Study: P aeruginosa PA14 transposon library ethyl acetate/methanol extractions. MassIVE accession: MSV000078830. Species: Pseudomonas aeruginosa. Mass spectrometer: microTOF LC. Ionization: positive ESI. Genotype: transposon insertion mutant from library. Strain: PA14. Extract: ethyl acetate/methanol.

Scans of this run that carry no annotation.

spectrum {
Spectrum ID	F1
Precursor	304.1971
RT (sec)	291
     mass Abund [%]
-------------------
 302.2114       100
 175.0582        48
 159.0642        29
 304.1934        20
 200.0612        13
 189.0723        11
 301.2351        10
 186.0818         9
 160.0675         9
 174.0541         9
 202.0878         7
 188.0721         7
 162.0530         6
 199.0641         6
 172.0743         6
 147.0632         5
 284.1989         5
 130.0341         4
 176.0648         4
 161.0682         4
 203.0963         4
 216.1028         4
}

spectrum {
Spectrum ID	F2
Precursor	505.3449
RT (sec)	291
     mass Abund [%]
-------------------
 153.1232       100
 171.1342        44
 135.1105        31
 154.1218        21
 172.1412        20
  97.0538        14
  83.0705        12
  98.0567         9
 287.1138         8
 269.2348         8
 155.1373         8
 119.0398         7
 282.0601         7
 183.1333         7
 266.0439         7
  95.0749         6
 126.1180         6
 129.1209         6
 189.1512         6
 239.1567         6
 337.2103         6
 295.1727         6
}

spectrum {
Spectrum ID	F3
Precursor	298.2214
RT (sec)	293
     mass Abund [%]
-------------------
 298.2177       100
 159.0634        30
 184.0708        29
 172.0722        28
 185.0801        12
 296.1978         8
 173.0766         7
 160.0622         7
 211.0939         5
 183.0616         5
 186.0849         5
 146.0530         4
 198.0873         3
 212.1021         3
 210.0885         3
 175.0601         3
 188.0570         3
 228.1380         3
 214.1216         2
 197.0877         2
 199.0997         2
  92.8810         2
}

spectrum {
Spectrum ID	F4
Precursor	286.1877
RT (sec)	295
     mass Abund [%]
-------------------
 286.1839       100
 186.0532        70
 175.0600        19
 188.0679        12
 146.0543         8
 187.0555         7
 200.0701         6
 202.0836         5
 147.0611         4
 174.0520         4
 201.0763         3
 176.0648         2
 189.0764         2
}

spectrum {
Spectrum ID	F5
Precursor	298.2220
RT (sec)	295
     mass Abund [%]
-------------------
 298.2189       100
 184.0725        39
 159.0635        37
 185.0795        22
 172.0731        21
 296.1993        10
 186.0866         8
 183.0645         7
 210.0894         7
 173.0800         6
 160.0653         6
 198.0884         5
 168.0756         4
 211.0957         4
 175.0577         3
 146.0553         2
 170.0594         2
 212.1078         2
 225.1157         2
 174.0830         2
 200.1039         1
 249.1462         1
}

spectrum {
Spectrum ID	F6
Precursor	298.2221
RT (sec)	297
     mass Abund [%]
-------------------
 298.2181       100
 184.0727        35
 159.0632        29
 172.0720        24
 185.0792        21
 186.0895         9
 296.2030         8
 168.0739         6
 160.0670         5
 198.0892         5
 173.0784         4
 183.0596         2
 210.0923         2
 199.0899         2
 200.1038         1
 212.1110         1
 213.1148         1
 120.0366         1
 174.0450         1
 130.0571         1
 170.0545         1
 196.0743         1
}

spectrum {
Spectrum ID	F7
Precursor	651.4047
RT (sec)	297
     mass Abund [%]
-------------------
 153.1231       100
 171.1358        83
 135.1104        21
 189.1458        11
 154.1255        10
 239.0935         9
 153.0480         9
 172.1372         9
 111.0355         8
 293.1230         6
 111.1067         6
 171.0631         5
 275.1142         5
 201.0729         5
 257.1054         4
 107.0750         4
 183.0620         4
  85.0140         4
  83.0370         3
 136.1149         3
 240.0970         3
 147.0572         3
}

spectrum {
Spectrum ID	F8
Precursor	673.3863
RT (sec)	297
     mass Abund [%]
-------------------
 673.3798       100
 315.1055        57
 381.2631        57
 527.3217        26
 503.2423        21
 382.2669        15
 528.3186        13
 316.1087        12
 211.1265        12
 333.1217        11
 504.2391         7
 358.1857         7
 317.1260         6
 286.1727         6
 169.0547         5
 294.2428         5
 245.0343         4
 203.0926         4
 111.1153         4
 263.0416         4
 288.1725         4
 385.3914         4
}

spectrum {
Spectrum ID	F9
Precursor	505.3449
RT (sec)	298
     mass Abund [%]
-------------------
 153.1235       100
 171.1342        69
 135.1122        27
 111.1086        17
  93.0593         9
 250.7786         7
  83.0723         7
  97.0493         6
 231.0937         5
  87.0289         5
 172.1329         5
  85.0126         5
 189.1404         5
  83.0316         4
  76.0566         4
 165.1550         4
 109.0885         4
 235.1715         4
 503.3413         4
 107.0738         3
 154.1227         3
 175.0893         3
}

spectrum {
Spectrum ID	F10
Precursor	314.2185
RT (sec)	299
     mass Abund [%]
-------------------
 175.0595       100
 188.0679        77
 159.0634        75
 198.0881        59
 184.0716        44
 146.0541        42
 174.0503        38
 312.2286        38
 172.0709        35
 176.0647        27
 185.0775        25
 189.0742        25
 160.0666        22
 158.0570        20
 202.0845        20
 162.0507        19
 183.0628        19
 186.0600        18
 147.0590        11
 240.1377         9
 216.1016         9
 212.1087         9
}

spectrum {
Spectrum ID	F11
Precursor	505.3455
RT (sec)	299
     mass Abund [%]
-------------------
 153.1227       100
 171.1334        53
 135.1093        30
 154.1227        12
  97.0534         9
 136.1150         9
 172.1356         8
 109.0885         8
 312.2105         8
 111.1085         7
 503.3667         7
 174.1374         5
 429.8885         5
 284.0547         5
  93.0592         5
  69.0531         5
 107.0738         5
  83.0664         4
 199.0883         4
 505.3451         4
 129.1137         4
 213.1705         4
}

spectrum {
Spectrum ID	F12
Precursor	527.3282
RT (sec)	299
     mass Abund [%]
-------------------
 211.1292       100
 381.2611        99
 357.1918        73
 358.1947        21
 382.2670        18
 311.1190        16
 212.1356        14
 300.2317        13
 357.7178        11
 314.2105        10
 460.2469         9
 283.1209         9
 303.2321         9
 525.2946         9
 171.0473         8
 175.0581         8
 249.1861         8
 160.0666         8
 282.1564         8
 323.1390         8
 466.5586         8
 153.1193         8
}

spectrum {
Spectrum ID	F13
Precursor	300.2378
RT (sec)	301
     mass Abund [%]
-------------------
 300.2343       100
 298.2188        43
 184.0719        17
 159.0636        17
 172.0725        12
 185.0785        11
 186.0864         5
 173.0793         3
 160.0664         3
 198.0905         2
 168.0794         2
 183.0654         1
 228.1365         1
}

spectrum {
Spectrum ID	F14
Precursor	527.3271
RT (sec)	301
     mass Abund [%]
-------------------
 527.3209       100
 381.2627        74
 211.1293        69
 357.1908        52
 382.2662        22
 187.0536         7
 512.5651         7
 358.1927         7
 146.9904         6
 525.2974         6
 520.8525         5
 169.0388         5
 312.2227         5
 379.2577         5
 421.1988         5
 159.0606         4
 171.1396         4
 288.1958         4
 183.0735         4
 193.1174         4
 121.0658         4
 245.0477         4
}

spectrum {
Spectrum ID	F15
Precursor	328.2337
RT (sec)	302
     mass Abund [%]
-------------------
 326.2479       100
 172.0711        41
 173.0761        20
 212.1079        15
 159.0648        14
 175.0656        14
 254.1518        13
 186.0893        11
 158.0597        10
 325.2397        10
 174.0370         9
 198.0918         9
 185.0712         9
 204.2120         9
 310.2355         8
 146.0595         8
 244.1415         8
 226.1214         8
 311.2270         8
 188.0880         7
 190.0295         7
 270.1883         7
}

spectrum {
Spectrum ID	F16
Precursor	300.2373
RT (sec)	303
     mass Abund [%]
-------------------
 300.2340       100
 298.2182        60
 184.0729        23
 159.0637        19
 185.0790        16
 172.0715        16
 186.0839         6
 168.0765         5
 160.0673         4
 198.0905         3
 173.0767         3
}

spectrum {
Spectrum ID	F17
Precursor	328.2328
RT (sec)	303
     mass Abund [%]
-------------------
 326.2476       100
 328.2284        58
 172.0705        56
 159.0657        30
 158.0565        17
 173.0782        14
 175.0621        13
 160.0686        13
 202.0887         9
 130.0574         8
 325.2328         7
 162.0511         6
 224.1034         6
 187.0919         6
 199.0905         6
 186.0825         6
 210.0925         6
 185.0783         5
 188.0746         5
 200.1011         5
 107.0741         5
 183.0648         5
}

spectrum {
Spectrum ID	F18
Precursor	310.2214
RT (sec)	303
     mass Abund [%]
-------------------
 172.0715       100
 159.0653        88
 184.0739        77
 186.0564        66
 175.0585        61
 200.0734        48
 188.0669        39
 198.0894        35
 224.1129        28
 226.0906        28
 174.0512        28
 196.0694        26
 170.0560        23
 149.0066        20
 183.0721        20
 189.0729        20
 146.0536        20
 245.1117        17
 231.0457        17
 109.0888        16
 110.0497        16
 147.0631        15
}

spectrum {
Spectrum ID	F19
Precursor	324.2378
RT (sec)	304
     mass Abund [%]
-------------------
 324.2348       100
 172.0714        73
 159.0621        63
 184.0716        45
 198.0916        35
 199.0973        28
 160.0723        16
 185.0877        16
 168.0828        15
 186.0863        14
 173.0739        12
 200.1026        12
 120.0368        12
 210.0942        11
 158.0652        10
 226.1246         9
 176.0695         8
 225.1116         7
 284.2382         7
 221.0697         6
 242.0048         6
  69.0533         6
}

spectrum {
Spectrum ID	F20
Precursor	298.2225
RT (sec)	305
     mass Abund [%]
-------------------
 184.0729       100
 159.0640        48
 185.0796        48
 172.0714        32
 186.0860        21
 168.0765        10
 173.0772         9
 198.0891         8
 160.0680         7
 187.0900         3
 158.0555         3
}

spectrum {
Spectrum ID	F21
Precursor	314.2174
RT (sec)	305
     mass Abund [%]
-------------------
 314.2128       100
 175.0596        44
 188.0676        33
 159.0625        26
 146.0519        13
 189.0743        12
 312.2024        10
 172.0730         9
 174.0494         8
 147.0609         8
 200.0667         7
 176.0653         6
 158.0571         5
 162.0498         5
 245.0994         5
 160.0646         5
 228.1329         4
 226.0825         4
 298.2131         3
 186.0626         3
 185.0739         3
 198.0836         3
}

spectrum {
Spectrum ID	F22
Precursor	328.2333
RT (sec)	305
     mass Abund [%]
-------------------
 326.2482       100
 172.0716        69
 328.2317        28
 159.0636        27
 173.0780        14
 175.0588        13
 325.2325        11
 187.0881         9
 184.0705         7
 198.0885         7
 162.0559         7
 176.0628         6
 160.0666         5
 188.0737         5
 202.0893         5
 216.1001         5
 199.0905         4
 186.0799         4
 158.0548         4
 310.2092         4
 212.1017         4
 116.0337         3
}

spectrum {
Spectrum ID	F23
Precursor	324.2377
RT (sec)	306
     mass Abund [%]
-------------------
 324.2330       100
 172.0730        60
 198.0876        43
 184.0725        26
 159.0621        25
 173.0775        14
 186.0899        13
 183.0621        10
 199.0961        10
 160.0683         9
 185.0862         8
 224.1029         7
 212.1058         7
 146.0535         6
 225.1122         6
 238.0738         5
 248.8041         5
 200.1019         4
 228.1285         4
 296.2142         4
 180.0825         4
 242.1530         4
}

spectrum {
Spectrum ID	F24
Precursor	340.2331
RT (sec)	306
     mass Abund [%]
-------------------
 184.0749       100
 159.0602        66
 172.0734        62
 198.0879        40
 160.0748        36
 322.2347        35
 176.9753        33
 252.1330        25
 183.0817        23
 186.0471        23
 175.0640        21
 197.0776        21
 294.1007        21
 202.0947        21
 205.9367        20
 254.1557        20
 298.2252        19
 162.0589        19
 238.1181        19
 189.0023        17
 158.0488        16
 211.0818        16
}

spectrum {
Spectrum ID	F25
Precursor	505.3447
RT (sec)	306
     mass Abund [%]
-------------------
 153.1213       100
 171.1343        34
 135.1110        12
 109.0897         5
 154.1250         4
 111.0745         4
 136.1155         4
 172.1433         3
  83.0684         3
  95.0749         2
 137.1203         2
  97.0503         2
  79.0376         2
  85.1185         2
 116.0680         2
}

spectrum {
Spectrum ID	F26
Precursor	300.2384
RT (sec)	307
     mass Abund [%]
-------------------
 300.2339       100
 159.0631        19
 298.2181        17
 172.0716        13
 184.0721         8
 185.0790         7
 173.0774         4
 160.0673         3
 186.0863         2
 198.0914         1
 168.0788         1
 175.0589         1
 214.1178         1
}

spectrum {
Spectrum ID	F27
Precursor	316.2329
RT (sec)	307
     mass Abund [%]
-------------------
 316.2285       100
 314.2110        40
 159.0631        34
 175.0581        15
 188.0674        11
 172.0712        10
 186.0878         9
 162.0511         9
 146.0551         5
 160.0667         5
 189.0747         4
 174.0513         3
 298.2180         3
 214.1193         3
 147.0603         3
 158.0539         2
 173.0764         2
 176.0623         2
 144.0393         2
 202.0830         2
 200.1003         2
 184.0688         2
}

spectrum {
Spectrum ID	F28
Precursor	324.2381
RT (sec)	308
     mass Abund [%]
-------------------
 324.2340       100
 172.0721        70
 198.0879        40
 159.0626        34
 173.0795        21
 184.0730        20
 183.0639        18
 186.0869        17
 185.0808        15
 160.0666        14
 224.1053         7
 200.0988         6
 199.0943         5
 226.1110         4
 197.0777         4
 196.0777         4
 289.7551         4
 303.8539         3
 211.0921         3
 146.0562         3
 178.0256         3
 190.0201         3
}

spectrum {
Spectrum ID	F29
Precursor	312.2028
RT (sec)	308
     mass Abund [%]
-------------------
 188.0665       100
 175.0602        64
 312.1992        28
 176.0609        22
 174.0488        22
 146.0550        21
 245.1053        20
 159.0611        19
 189.0741        17
 172.0742        15
 162.0566        13
 212.0703        12
 200.0630        11
  97.0555         9
 183.0729         9
 198.0463         9
 186.0563         8
 214.0835         8
 160.0665         8
 187.0593         8
 202.0835         7
 226.0918         7
}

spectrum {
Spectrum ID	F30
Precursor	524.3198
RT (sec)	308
     mass Abund [%]
-------------------
 381.2621       100
 211.1315        48
 357.1850        47
 153.1216        15
 409.1602        15
 245.1104        14
 169.0459        12
 287.1171        12
 373.2198        12
 468.0051        10
 135.1066        10
 187.0510         9
 225.1057         9
 111.0682         9
 329.1227         9
 379.2423         9
 215.0919         8
 271.1101         7
 112.9776         7
 227.0931         7
 253.1155         7
  69.0478         7
}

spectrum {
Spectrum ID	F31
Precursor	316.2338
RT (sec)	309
     mass Abund [%]
-------------------
 316.2295       100
 159.0636        27
 314.2130        12
 162.0502         9
 186.0864         9
 172.0707         9
 175.0597         9
 188.0665         5
 160.0679         3
 298.2181         3
 173.0765         3
 158.0560         3
 214.1208         2
 200.1044         2
 176.0645         2
 189.0718         2
 146.0548         2
 242.1535         2
 174.0574         2
 187.0878         1
 144.0409         1
 147.0639         1
}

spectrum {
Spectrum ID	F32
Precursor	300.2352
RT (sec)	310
     mass Abund [%]
-------------------
 298.2170       100
 159.0630        83
 172.0710        47
 184.0742        47
 185.0791        42
 186.0520        21
 175.0533        17
 173.0755        12
 160.0722         9
 198.0924         8
 153.0250         7
 168.0762         6
 200.1064         6
 203.0840         6
 120.0508         6
 228.1468         5
 215.0925         5
 235.0743         5
 171.0561         5
 145.0492         5
 180.0415         5
 187.0884         4
}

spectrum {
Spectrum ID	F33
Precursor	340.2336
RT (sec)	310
     mass Abund [%]
-------------------
 159.0606       100
 172.0708        49
 198.0892        47
 160.0667        41
 238.1217        36
 184.0721        33
 186.0798        32
 324.2343        32
 196.0728        30
 183.0631        29
 252.1394        25
 200.1044        21
 158.0570        21
 210.0885        20
 188.0696        19
 175.0582        14
 173.0812        13
 185.0732        12
 214.0864        12
 212.1032        11
 176.0620        10
 222.0849        10
}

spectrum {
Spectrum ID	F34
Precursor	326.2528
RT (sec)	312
     mass Abund [%]
-------------------
 326.2492       100
 172.0731        44
 324.2364        39
 198.0910        22
 159.0635        15
 185.0795        13
 184.0744        11
 173.0785         7
 199.0991         5
 183.0664         5
 160.0696         4
 186.0876         4
 224.1061         3
 120.0369         2
 168.0764         2
 225.1108         2
 196.0695         2
 128.0515         2
 256.1678         2
 200.1017         2
 284.2338         2
 170.0905         1
}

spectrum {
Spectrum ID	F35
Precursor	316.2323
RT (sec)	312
     mass Abund [%]
-------------------
 316.2303       100
 314.2126        94
 175.0590        37
 159.0642        32
 188.0677        23
 162.0504        13
 176.0632        12
 172.0717        12
 147.0618        11
 186.0839        11
 146.0543        10
 174.0529         8
 173.0824         7
 202.0851         7
 298.2188         5
 189.0765         5
 160.0716         4
 214.1228         4
 148.0666         4
 184.0754         3
 170.0853         3
 241.1118         3
}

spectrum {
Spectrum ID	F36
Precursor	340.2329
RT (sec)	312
     mass Abund [%]
-------------------
 340.2309       100
 159.0638        89
 172.0744        64
 198.0856        62
 184.0713        41
 210.0853        35
 324.2314        31
 158.0542        23
 185.0773        23
 160.0672        22
 176.0692        21
 173.0773        20
 216.1035        18
 228.1317        18
 200.1066        17
 196.0758        17
 186.0848        15
 183.0669        14
 199.0924        14
 197.0794        13
 162.0523        12
 220.1137        12
}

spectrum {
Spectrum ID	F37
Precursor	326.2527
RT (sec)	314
     mass Abund [%]
-------------------
 326.2484       100
 324.2339        55
 172.0713        33
 198.0891        28
 159.0622        16
 184.0738        12
 185.0796        10
 160.0708         7
 186.0864         6
 173.0786         6
 199.0934         5
 174.0846         3
 183.0680         3
 224.1055         3
 196.0715         3
 168.0760         3
 146.0578         2
 225.1124         2
 214.1233         2
 187.0844         2
 170.0641         2
 228.1396         1
}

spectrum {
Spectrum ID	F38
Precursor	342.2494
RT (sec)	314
     mass Abund [%]
-------------------
 342.2445       100
 172.0730        37
 175.0552        22
 159.0628        21
 340.2326        14
 324.2362        14
 173.0769        13
 202.0857         9
 228.1479         9
 158.0570         8
 200.1062         8
 244.1345         7
 186.0827         6
 153.0169         6
 216.0968         6
 144.0374         6
 199.0885         5
 172.9536         5
 298.7209         5
 264.1348         5
 137.0327         5
 210.0922         5
}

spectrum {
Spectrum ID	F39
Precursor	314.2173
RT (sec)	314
     mass Abund [%]
-------------------
 314.2149       100
 175.0595        72
 188.0657        70
 312.2036        35
 146.0561        29
 174.0484        18
 189.0743        16
 147.0618        14
 159.0620        14
 263.1127        12
 149.0167         9
 185.0796         8
 176.0636         8
 199.0566         8
 186.0545         8
 272.2032         8
 172.0706         8
 214.0904         7
 221.1069         7
 202.0828         7
 245.1081         7
 120.0343         6
}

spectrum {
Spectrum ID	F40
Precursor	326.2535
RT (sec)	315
     mass Abund [%]
-------------------
 326.2509       100
 172.0725        37
 324.2345        35
 184.0726        14
 198.0892        14
 159.0639        12
 173.0778         9
 185.0797         6
 186.0864         5
 199.0954         5
 160.0708         5
 183.0647         4
 168.0766         2
 224.1042         2
 200.1077         2
 210.0894         2
 214.1201         1
 256.1669         1
 145.0484         1
 196.0733         1
 226.1234         1
 212.1033         1
}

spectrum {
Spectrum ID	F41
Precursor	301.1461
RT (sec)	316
     mass Abund [%]
-------------------
 200.0702       100
 172.0717        69
 186.0492        67
 159.0657        66
 214.0839        61
 160.0750        58
 189.0639        49
 146.0488        48
 176.0693        48
 179.0165        45
 114.9514        42
 282.1463        39
 175.0619        36
 174.0536        33
 173.0627        31
 263.1414        31
 299.2170        31
 191.0587        30
}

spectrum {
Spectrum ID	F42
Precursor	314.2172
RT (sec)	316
     mass Abund [%]
-------------------
 314.2185       100
 175.0599        59
 312.1991        47
 188.0698        41
 174.0467        16
 159.0620        15
 146.0549        12
 186.0507        12
 147.0596        12
 184.0656        10
 202.0859        10
 245.1057         9
 189.0665         9
 160.0693         9
 185.0797         9
 199.0647         8
 162.0543         8
 168.0761         8
 214.0907         7
 228.1049         7
 243.1463         7
 198.0920         6
}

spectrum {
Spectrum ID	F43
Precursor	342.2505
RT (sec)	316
     mass Abund [%]
-------------------
 159.0633       100
 172.0732        58
 162.0517        39
 198.0901        38
 324.2292        36
 158.0554        24
 145.0414        21
 230.1218        20
 245.1282        20
 121.0516        19
 326.2292        18
 160.0773        18
  82.0587        17
 186.0847        17
 150.0822        17
 173.0771        17
 181.0693        15
 139.9962        15
 146.0565        15
 225.1062        15
 229.1239        15
 174.0827        14
}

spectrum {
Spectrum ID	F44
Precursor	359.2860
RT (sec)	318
     mass Abund [%]
-------------------
 153.1218       100
 135.1104        90
  95.0747        49
  81.0570        28
 171.1385        24
 107.0728        20
  93.0582        18
  69.0524        15
 154.1279        13
  83.0748        12
 189.1432        11
 301.1391        11
 111.0713        10
 112.1124         9
 129.0852         9
  97.0507         9
 108.0792         8
 110.0966         7
  79.0410         7
  73.0513         6
 136.1093         6
 154.8363         5
}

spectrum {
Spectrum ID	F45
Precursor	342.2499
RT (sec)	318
     mass Abund [%]
-------------------
 159.0647       100
 186.0881        52
 172.0685        48
 324.2259        47
 244.1344        46
 200.1028        40
 198.0873        33
 153.1198        20
 176.0635        19
 254.1479        18
 338.8640        18
 158.0513        17
 160.0672        16
 204.0755        15
 228.1356        14
 300.0340        14
 175.0632        14
  81.0570        13
 132.0717        13
 171.0730        13
 184.0771        13
 189.0029        13
}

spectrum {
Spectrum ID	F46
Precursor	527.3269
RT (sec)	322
     mass Abund [%]
-------------------
 381.2587       100
 357.1918        67
 211.1283        59
 301.1395        22
 382.2616        22
 358.1915        18
 509.2962        17
 169.0386        16
 212.1337        15
 412.2067        15
 270.1768        13
 187.0650        11
 517.1914        11
 177.0005        10
 325.2965         9
 250.1327         9
 352.2676         9
 383.2730         9
 435.8293         9
 171.1306         8
 183.0944         8
 398.2345         8
}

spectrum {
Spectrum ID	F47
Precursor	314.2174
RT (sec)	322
     mass Abund [%]
-------------------
 175.0586       100
 188.0685        42
 174.0525        41
 170.0899        27
 186.0577        26
 176.0640        21
 312.2228        21
 202.0789        16
 189.0729        15
 120.0365        13
 184.0738        12
 187.0617        10
 268.2108         9
 198.0864         9
 185.0830         9
 160.0728         9
 291.2652         8
 159.0575         7
 168.0714         7
 145.0795         7
 149.0139         6
 263.1097         6
}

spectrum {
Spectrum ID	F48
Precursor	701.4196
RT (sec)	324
     mass Abund [%]
-------------------
 315.1073       100
 409.2921        77
 410.2918        28
 555.3517        26
 531.2717        22
 333.1167        19
 211.1233        16
 357.1848        16
 239.1575        15
 503.2447        13
 316.1080        11
 532.2789        11
 245.0278        11
 504.2479        10
 187.0530         9
 358.1974         9
 556.3578         9
 317.1061         8
 528.3545         8
 331.1416         8
 407.2781         8
 307.2075         7
}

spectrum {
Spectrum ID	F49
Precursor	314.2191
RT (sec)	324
     mass Abund [%]
-------------------
 314.2171       100
 175.0586        43
 188.0630        33
 312.2034        26
 186.0513        23
 202.0839        18
 174.0532        15
 146.0562        12
 159.0624         9
 189.0727         9
 176.0605         8
 270.1978         6
 187.0562         5
 147.0669         5
 268.2838         5
 106.0603         5
 134.0565         5
 170.0822         5
 123.1079         5
 158.0575         5
  93.0408         5
 198.0911         5
}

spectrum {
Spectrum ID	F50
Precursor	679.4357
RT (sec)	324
     mass Abund [%]
-------------------
 199.1667       100
 153.1228        92
 181.1557        83
 163.1444        83
 171.1348        68
 135.1082        32
 239.0922        23
 111.0363        20
  85.0143        16
 171.0600        14
 200.1720        14
 153.0495        14
 182.1565        14
 275.1147        13
 164.1478        11
 154.1241        11
 257.1013        10
 129.0511        10
 293.1262        10
 183.0605         9
 189.1427         9
  97.0900         9
}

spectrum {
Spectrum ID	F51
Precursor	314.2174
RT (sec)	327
     mass Abund [%]
-------------------
 175.0598       100
 186.0528        83
 174.0522        61
 200.0729        43
 159.0685        34
 147.0626        33
 188.0657        28
 312.2268        27
 189.0763        25
 146.0515        23
 156.0759        18
 270.1669        16
 272.1930        16
 154.0597        16
 176.0610        16
 192.0698        15
 158.0571        14
 170.0571        14
 183.0648        12
 193.0730        12
 202.0807        12
 296.3406        11
}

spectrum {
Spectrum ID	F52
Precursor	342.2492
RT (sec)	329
     mass Abund [%]
-------------------
 184.0751       100
 198.0858        80
 172.0730        78
 189.0756        74
 175.0627        72
 174.0452        67
 176.0612        67
 133.0697        56
 202.0859        54
 147.0598        52
 183.0647        52
 146.0565        50
 297.2027        50
 159.0662        43
 186.0609        43
 200.0612        43
 211.1006        43
 328.2585        41
 160.0669        39
 214.0839        39
 272.1718        39
 188.0712        37
}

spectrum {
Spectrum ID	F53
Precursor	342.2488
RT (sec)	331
     mass Abund [%]
-------------------
 342.2447       100
 188.0666        22
 340.2494        13
 175.0630        10
 186.0493         8
 184.0752         7
 339.2625         7
 189.0727         7
 300.2544         6
 229.1119         5
 159.0604         5
 183.0733         5
 156.1396         5
 213.0686         5
 214.0830         4
 202.0890         4
 226.1307         4
 199.0977         4
 230.1357         4
 113.0999         4
 197.0791         4
 242.1236         3
}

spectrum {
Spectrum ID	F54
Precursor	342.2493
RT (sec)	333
     mass Abund [%]
-------------------
 175.0583       100
 186.0545        77
 184.0753        56
 187.0536        47
 176.0602        41
 198.0858        40
 159.0605        38
 188.0750        36
 158.0572        31
 172.0747        31
 202.0902        28
 147.0985        27
 324.2293        26
 340.2386        26
 231.9962        25
 258.1660        25
 146.0519        23
 161.0767        23
 228.1290        23
 174.0526        22
 154.0598        20
 200.0948        19
}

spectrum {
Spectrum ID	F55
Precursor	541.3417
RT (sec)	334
     mass Abund [%]
-------------------
 541.3381       100
 395.2729        65
 371.2023        35
 357.1904        32
 396.2774        18
 340.3160        18
 211.1280        16
 343.1683        11
 253.8158        10
 283.2567        10
 243.1536         9
 286.1750         9
 397.2813         9
 169.0425         8
 372.2048         8
 415.2276         8
 209.0953         8
 317.1403         8
 187.0444         7
 358.1735         7
 288.1953         7
 341.1899         6
}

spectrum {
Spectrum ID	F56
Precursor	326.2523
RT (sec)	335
     mass Abund [%]
-------------------
 326.2489       100
 172.0723        28
 184.0742        28
 159.0638        27
 185.0821        17
 147.0595         9
 186.0886         8
 168.0783         6
 242.1557         6
 160.0784         5
 198.0855         5
 271.1208         4
 146.0178         4
 200.0608         4
 212.0645         4
 174.9374         3
 227.0898         3
 245.0338         3
  85.0243         3
 167.0279         3
 221.1165         3
 177.0006         3
}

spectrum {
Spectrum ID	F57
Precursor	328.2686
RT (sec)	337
     mass Abund [%]
-------------------
 326.2458       100
 159.0649        27
 184.0725        22
 185.0786        19
 186.0867        16
 172.0679        10
 198.0874        10
 326.3637        10
 255.1276         8
 289.1155         6
 187.0183         6
  85.0126         6
 183.0299         6
  98.9679         5
 247.0877         5
 256.1773         5
 101.0141         5
 228.1381         5
 229.0633         5
 161.1249         5
 210.0273         5
 221.1115         5
}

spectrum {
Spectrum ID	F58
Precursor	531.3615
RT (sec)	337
     mass Abund [%]
-------------------
 153.1217       100
 161.1279        48
 179.1388        45
 171.1352        28
 135.1093        28
 137.1255        24
  95.0717        14
 163.1398        11
  81.0545         9
 172.1391         9
 180.1447         8
 511.3308         8
 138.1317         7
 154.1248         7
 181.1541         7
 199.1675         6
  96.0783         6
  97.0528         6
  93.0590         6
 107.0769         5
 197.1524         5
 162.1313         5
}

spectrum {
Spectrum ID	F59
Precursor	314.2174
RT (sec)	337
     mass Abund [%]
-------------------
 175.0595       100
 188.0666        83
 186.0490        36
 202.0765        33
 174.0534        29
 200.0609        24
 176.0653        24
 199.0614        23
 214.0836        19
  93.0408        19
 286.0996        18
 312.2002        18
 287.1680        18
 128.0401        17
 147.0583        16
 146.0546        14
 177.0770        14
 241.1126        14
 134.0493        13
 172.0660        12
 185.0881        12
 189.0899        12
}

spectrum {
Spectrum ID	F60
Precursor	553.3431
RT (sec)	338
     mass Abund [%]
-------------------
 211.1284       100
 407.2770        90
 409.2957        88
 357.1915        67
 385.2095        23
 408.2812        18
 383.2066        17
 451.2413        17
 237.1438        16
 358.1915        15
 239.1584        15
 187.0534        13
 550.6320        12
 313.1126        11
 263.0379        10
 270.1923        10
 268.1766         9
 306.1253         8
 384.2106         8
 465.2523         8
 300.0858         8
 522.8320         8
}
